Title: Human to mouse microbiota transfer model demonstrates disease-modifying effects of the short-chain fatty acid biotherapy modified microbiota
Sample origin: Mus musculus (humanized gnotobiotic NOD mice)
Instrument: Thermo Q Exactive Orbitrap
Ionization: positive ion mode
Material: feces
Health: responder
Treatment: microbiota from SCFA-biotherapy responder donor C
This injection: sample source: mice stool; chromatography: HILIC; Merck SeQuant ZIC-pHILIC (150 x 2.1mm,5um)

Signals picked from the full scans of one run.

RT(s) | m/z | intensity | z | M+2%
690 | 285.158 | 1.2e6 | - | -
690 | 441.210 | 1.0e6 | - | -
690 | 354.203 | 9.6e5 | - | -
691 | 231.134 | 1.6e6 | - | -
691 | 220.082 | 1.1e6 | - | -
691 | 335.134 | 1.0e6 | - | -
691 | 180.087 | 9.5e5 | - | -
692 | 308.135 | 3.1e6 | - | -
692 | 180.077 | 2.7e6 | - | -
692 | 286.106 | 1.8e6 | - | -
692 | 188.056 | 1.5e6 | - | -
692 | 344.167 | 9.7e5 | - | -
692 | 266.102 | 9.2e5 | - | -
692 | 371.182 | 9.2e5 | - | -
693 | 142.087 | 9.8e5 | - | -
694 | 188.071 | 5.0e6 | - | -
694 | 315.118 | 2.5e6 | - | -
694 | 357.164 | 2.5e6 | - | -
694 | 241.082 | 2.2e6 | - | -
694 | 127.073 | 2.1e6 | - | -
694 | 298.115 | 1.3e6 | - | -
695 | 323.124 | 1.3e6 | - | -
695 | 245.064 | 1.1e6 | - | -
695 | 127.039 | 1.1e6 | - | -
695 | 270.146 | 9.2e5 | - | -
696 | 317.171 | 1.2e6 | - | -
696 | 292.128 | 1.2e6 | - | -
696 | 240.109 | 1.0e6 | - | -
697 | 225.087 | 1.9e6 | - | -
697 | 332.133 | 1.8e6 | - | -
697 | 295.129 | 1.7e6 | - | -
697 | 177.076 | 1.2e6 | - | -
697 | 344.134 | 9.5e5 | - | -
698 | 138.055 | 4.9e6 | - | -
698 | 186.077 | 4.8e6 | - | -
698 | 295.165 | 4.2e6 | 1 | -
698 | 320.163 | 3.0e6 | 1 | -
698 | 176.129 | 2.5e6 | - | -
698 | 270.109 | 1.7e6 | - | -
698 | 240.123 | 1.6e6 | - | -
698 | 203.140 | 9.3e5 | - | -
699 | 251.103 | 4.4e6 | - | -
699 | 211.106 | 2.9e6 | - | -
699 | 140.082 | 2.5e6 | - | -
699 | 252.109 | 2.1e6 | - | -
699 | 316.138 | 1.7e6 | - | -
699 | 245.083 | 1.0e6 | - | -
700 | 217.069 | 3.8e6 | - | -
700 | 197.093 | 2.0e6 | - | -
700 | 173.129 | 1.2e6 | - | -
700 | 412.147 | 1.2e6 | - | -
700 | 237.087 | 9.9e5 | - | -
700 | 153.055 | 9.6e5 | - | -
701 | 189.076 | 4.8e6 | - | -
701 | 314.144 | 1.3e6 | - | -
701 | 189.152 | 9.3e5 | - | -
702 | 341.134 | 1.6e6 | - | -
702 | 385.172 | 1.2e6 | - | -
702 | 381.165 | 9.0e5 | - | -
703 | 414.203 | 3.4e6 | 1 | -
704 | 330.116 | 3.2e6 | - | -
704 | 290.086 | 2.3e6 | - | -
704 | 309.181 | 1.2e6 | - | -
704 | 271.093 | 1.2e6 | - | -
704 | 465.272 | 9.2e5 | - | -
704 | 304.139 | 2.5e6 | - | -
704 | 214.108 | 2.1e6 | - | -
704 | 214.091 | 1.7e6 | - | -
704 | 275.074 | 1.5e6 | - | -
704 | 291.134 | 1.0e6 | - | -
704 | 469.267 | 9.4e5 | - | -
704 | 387.178 | 9.4e5 | - | -
705 | 177.088 | 2.2e6 | - | -
705 | 213.088 | 2.1e6 | - | -
705 | 292.141 | 1.8e6 | - | -
705 | 346.111 | 1.6e6 | - | -
705 | 285.144 | 1.5e6 | - | -
705 | 313.103 | 1.4e6 | - | -
705 | 207.087 | 1.3e6 | - | -
705 | 225.116 | 1.3e6 | - | -
705 | 417.188 | 1.3e6 | - | -
705 | 153.066 | 1.1e6 | - | -
705 | 340.152 | 1.0e6 | - | -
705 | 349.161 | 9.9e5 | - | -
705 | 388.122 | 9.7e5 | - | -
706 | 379.198 | 2.8e6 | - | -
706 | 259.141 | 1.8e6 | - | -
706 | 138.103 | 1.3e6 | - | -
706 | 346.162 | 1.3e6 | - | -
706 | 654.310 | 1.2e6 | - | -
707 | 214.119 | 1.6e6 | - | -
707 | 328.139 | 1.0e6 | - | -
708 | 127.050 | 3.1e6 | - | -
708 | 305.124 | 2.5e6 | - | -
708 | 287.137 | 2.3e6 | - | -
708 | 182.057 | 1.2e6 | - | -
708 | 342.080 | 1.1e6 | - | -
708 | 233.064 | 1.1e6 | - | -
708 | 337.124 | 1.1e6 | - | -
709 | 206.045 | 2.4e6 | - | -
